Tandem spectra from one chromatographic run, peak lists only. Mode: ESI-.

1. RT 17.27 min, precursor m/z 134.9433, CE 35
strong (>30%): 59.0133 66.0812 99.9252

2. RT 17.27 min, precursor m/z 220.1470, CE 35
strong (>30%): 205.1231 220.1464
medium (5-30%): 50.9063 80.0374 95.9271 148.0522 149.8545

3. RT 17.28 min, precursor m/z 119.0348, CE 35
strong (>30%): 59.0135

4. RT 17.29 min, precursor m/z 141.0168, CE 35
strong (>30%): 59.0135

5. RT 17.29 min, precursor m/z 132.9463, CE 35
strong (>30%): 59.0135
medium (5-30%): 52.6072 65.7136 79.0973 84.3018 85.2755 88.1952 88.2424 98.0387 98.6297

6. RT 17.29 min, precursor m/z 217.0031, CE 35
strong (>30%): 59.0135
medium (5-30%): 174.9924 217.0029
weak (<5%): 93.0111

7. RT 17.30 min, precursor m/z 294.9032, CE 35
strong (>30%): 59.0135
medium (5-30%): 50.5364 60.1740 60.6296 63.2279 77.8778 119.4190 124.7755 134.4386 137.9279 138.7280

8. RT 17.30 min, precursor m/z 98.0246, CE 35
strong (>30%): 50.8580 55.7426 57.7334 66.8028 69.5998 76.5102 98.0241

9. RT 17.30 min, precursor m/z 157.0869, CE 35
strong (>30%): 59.0135

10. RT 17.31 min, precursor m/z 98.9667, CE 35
strong (>30%): 60.9927
medium (5-30%): 51.6142 59.0134 64.6311 84.4108

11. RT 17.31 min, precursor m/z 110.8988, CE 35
strong (>30%): 52.9971 85.9446 93.0261

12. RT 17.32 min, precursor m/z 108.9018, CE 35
strong (>30%): 63.2464 64.3564 92.3549 103.4786

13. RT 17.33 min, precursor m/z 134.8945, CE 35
strong (>30%): 59.0134 134.8940
medium (5-30%): 73.9112 88.8882 131.1584

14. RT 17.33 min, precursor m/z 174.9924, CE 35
strong (>30%): 59.0135
medium (5-30%): 102.0690 143.9437 147.9191 161.1012

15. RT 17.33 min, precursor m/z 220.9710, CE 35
strong (>30%): 59.0134 136.1681 142.1292 145.1141 148.0529 166.9829 190.1136
medium (5-30%): 109.0190 166.2004

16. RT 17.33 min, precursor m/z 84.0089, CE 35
strong (>30%): 57.9864 61.6045 65.3738 80.8119

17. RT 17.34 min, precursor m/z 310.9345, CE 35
strong (>30%): 55.0330 59.0134 209.8832 297.2997
medium (5-30%): 63.0758 206.9865

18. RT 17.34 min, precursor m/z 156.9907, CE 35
strong (>30%): 59.0135

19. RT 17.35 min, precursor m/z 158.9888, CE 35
strong (>30%): 59.0135
weak (<5%): 61.0177

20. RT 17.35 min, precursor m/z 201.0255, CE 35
strong (>30%): 59.0135
medium (5-30%): 98.5664 98.9690 157.8650 173.5428

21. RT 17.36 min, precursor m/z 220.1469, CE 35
strong (>30%): 59.0134 220.1467
medium (5-30%): 98.0050 105.8566 148.0528 205.1224

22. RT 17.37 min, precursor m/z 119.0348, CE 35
strong (>30%): 59.0135

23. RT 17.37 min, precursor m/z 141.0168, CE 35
strong (>30%): 59.0135

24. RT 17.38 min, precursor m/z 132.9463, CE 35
strong (>30%): 59.0135
medium (5-30%): 51.9397 58.6369 62.3073 80.1762 89.0804

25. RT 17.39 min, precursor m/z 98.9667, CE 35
strong (>30%): 60.9927 77.9029 85.5780
medium (5-30%): 72.5799

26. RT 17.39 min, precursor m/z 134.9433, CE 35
strong (>30%): 59.0135 99.9254 101.0048 107.0357 124.8355

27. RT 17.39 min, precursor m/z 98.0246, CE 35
strong (>30%): 52.1349 61.9315 81.5710

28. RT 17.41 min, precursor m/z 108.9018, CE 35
strong (>30%): 75.6612 78.6235 78.8209 82.9110 89.7041 100.6617 104.8847

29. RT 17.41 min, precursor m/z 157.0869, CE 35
strong (>30%): 59.0135

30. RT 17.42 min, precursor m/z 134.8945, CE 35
strong (>30%): 59.0134 89.9131 99.9253 107.0359 134.8940
medium (5-30%): 61.0562 85.0030

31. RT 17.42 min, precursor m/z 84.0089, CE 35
strong (>30%): 53.2157 55.8220 63.0510 74.4833 77.3448 79.4899 80.0008

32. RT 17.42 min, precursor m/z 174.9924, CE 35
strong (>30%): 59.0135 132.9814
medium (5-30%): 56.9961 68.0274

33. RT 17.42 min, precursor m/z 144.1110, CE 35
strong (>30%): 54.1025 61.9878 63.3769 68.5001 73.3141 74.9548 76.1119 80.2129 93.2058 106.0701 116.4551

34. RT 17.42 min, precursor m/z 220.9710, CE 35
strong (>30%): 56.9873 59.0133 148.0524 149.9966 166.9831 179.1471 181.8107 205.1226

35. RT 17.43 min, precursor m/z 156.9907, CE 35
strong (>30%): 59.0135

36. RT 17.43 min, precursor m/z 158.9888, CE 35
strong (>30%): 59.0135
weak (<5%): 60.0167 61.0176

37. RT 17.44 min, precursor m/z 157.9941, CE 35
strong (>30%): 59.0135
medium (5-30%): 60.0168

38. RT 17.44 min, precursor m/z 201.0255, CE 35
strong (>30%): 59.0135
medium (5-30%): 83.9924 90.9119 99.0738 109.1215 169.1554

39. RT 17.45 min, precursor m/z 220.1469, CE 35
strong (>30%): 205.1226 220.1463
medium (5-30%): 59.0134 66.0030 141.9399 148.0524 166.9825 176.1285 213.1353

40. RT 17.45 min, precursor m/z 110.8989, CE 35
strong (>30%): 50.2905 55.2757 66.0344 72.8663 92.0444 92.4903 97.6921 99.2874 108.7452

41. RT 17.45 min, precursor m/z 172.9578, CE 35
strong (>30%): 59.0134 131.1319 149.9808 149.9995 150.0058 154.9467

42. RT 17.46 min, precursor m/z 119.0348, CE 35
strong (>30%): 59.0135

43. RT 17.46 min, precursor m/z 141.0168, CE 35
strong (>30%): 59.0135

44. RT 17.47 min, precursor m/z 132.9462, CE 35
strong (>30%): 59.0135
medium (5-30%): 61.9436 65.3008 75.8250 80.2041 115.0031

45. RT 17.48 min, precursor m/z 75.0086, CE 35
strong (>30%): 75.0085
medium (5-30%): 50.2657 53.1254 65.4178 65.8122 75.0104

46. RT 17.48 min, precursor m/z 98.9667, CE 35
strong (>30%): 59.0133 60.9926
medium (5-30%): 64.9865 86.1298

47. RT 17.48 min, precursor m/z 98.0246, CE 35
strong (>30%): 50.9742 53.6126 92.3551 98.0240

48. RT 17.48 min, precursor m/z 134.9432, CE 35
strong (>30%): 51.0813 59.0134 99.9253 120.1028 126.8930

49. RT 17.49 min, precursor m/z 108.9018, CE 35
strong (>30%): 54.7144 56.4768 59.8804 74.8974 85.6119

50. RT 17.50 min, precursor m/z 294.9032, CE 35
strong (>30%): 59.0135
medium (5-30%): 51.0716 98.8519 193.9969 203.0790

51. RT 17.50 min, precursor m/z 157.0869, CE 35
strong (>30%): 59.0135

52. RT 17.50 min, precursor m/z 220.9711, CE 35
strong (>30%): 59.0134 112.9227 148.0526 166.9831 180.9101 204.0517 205.1234

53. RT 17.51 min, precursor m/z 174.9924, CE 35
strong (>30%): 59.0134
medium (5-30%): 55.8041 66.9264 73.8721 74.6286 77.1530 79.2301 110.5678 117.2242 137.1261 165.6795

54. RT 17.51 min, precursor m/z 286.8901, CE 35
strong (>30%): 70.0316 224.2046 261.7155 263.3130 281.0918

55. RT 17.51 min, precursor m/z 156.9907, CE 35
strong (>30%): 59.0135

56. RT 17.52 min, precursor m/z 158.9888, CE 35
strong (>30%): 59.0135
medium (5-30%): 61.0176

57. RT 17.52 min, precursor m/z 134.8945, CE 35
strong (>30%): 59.0133 76.8888 99.9252 134.8940
medium (5-30%): 101.8660 123.9588

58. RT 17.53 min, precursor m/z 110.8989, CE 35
strong (>30%): 73.6531

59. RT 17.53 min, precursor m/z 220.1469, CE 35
strong (>30%): 220.1463
medium (5-30%): 56.9989 59.0134 81.1024 148.0525 166.9829 173.9714 205.1230

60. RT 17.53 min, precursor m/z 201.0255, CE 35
strong (>30%): 59.0135
medium (5-30%): 58.0619 87.9515 139.0808

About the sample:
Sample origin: Vibrio cholerae
Mass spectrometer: Thermo Fusion Orbitrap
Strain: N16961 background
Method: hilic neg
Genotype: wild type
Material: bacterial cells
This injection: sample source: Bacterial origin
Project: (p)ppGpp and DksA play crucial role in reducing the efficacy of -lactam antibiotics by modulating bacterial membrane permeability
